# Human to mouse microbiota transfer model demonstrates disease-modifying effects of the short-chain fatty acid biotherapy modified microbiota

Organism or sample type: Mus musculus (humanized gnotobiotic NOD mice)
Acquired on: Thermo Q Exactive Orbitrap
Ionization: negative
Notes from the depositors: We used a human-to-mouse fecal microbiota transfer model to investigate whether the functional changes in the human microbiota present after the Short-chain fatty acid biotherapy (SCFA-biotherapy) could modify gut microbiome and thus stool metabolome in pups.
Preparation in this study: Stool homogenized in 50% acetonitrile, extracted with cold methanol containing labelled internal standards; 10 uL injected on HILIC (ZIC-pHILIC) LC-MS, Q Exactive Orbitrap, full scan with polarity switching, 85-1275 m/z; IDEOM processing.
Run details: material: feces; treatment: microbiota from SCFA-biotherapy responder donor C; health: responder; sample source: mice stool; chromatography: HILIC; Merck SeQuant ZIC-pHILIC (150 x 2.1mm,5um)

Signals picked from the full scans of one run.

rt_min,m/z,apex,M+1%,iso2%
3.70,507.3131,3.2e6,-,-
3.71,524.2993,1.1e7,39,-
3.71,289.6295,4.2e6,-,-
3.71,412.1788,4.1e6,-,-
3.74,281.1304,9.4e6,52,-
3.74,311.2950,5.1e6,-,-
3.74,183.1388,3.0e6,-,-
3.74,499.3054,3.0e6,-,-
3.76,488.2749,5.1e6,-,-
3.76,461.7496,4.5e6,-,-
3.76,532.3008,3.0e6,-,-
3.76,324.1300,3.0e6,-,-
3.77,171.1388,2.7e7,14,-
3.77,279.2835,1.1e7,-,-
3.77,316.1343,6.0e6,-,-
3.77,281.2988,5.8e6,84,-
3.77,495.3086,3.2e6,-,-
3.79,584.3550,4.1e6,-,-
3.79,486.3289,3.4e6,-,-
3.79,536.4746,3.0e6,-,-
3.80,327.2529,3.7e6,-,-
3.80,349.6920,3.6e6,-,-
3.80,433.3320,2.8e6,-,-
3.80,308.2678,2.8e6,-,-
3.82,461.2479,5.8e6,-,-
3.82,283.1912,2.9e6,-,-
3.83,315.2541,1.5e7,23,-
3.83,169.1231,1.3e7,-,-
3.83,281.2901,4.7e6,-,-
3.85,157.1231,1.5e7,-,-
3.85,496.2683,7.5e6,-,-
3.86,323.1243,2.8e7,-,-
3.86,531.2981,6.6e6,-,-
3.86,571.2873,4.7e6,-,-
3.86,316.6352,4.0e6,-,-
3.86,275.2016,3.4e6,-,-
3.88,482.2521,8.2e6,-,-
3.89,279.1740,9.5e6,-,-
3.89,179.0911,7.0e6,-,-
3.89,281.1894,5.5e6,-,-
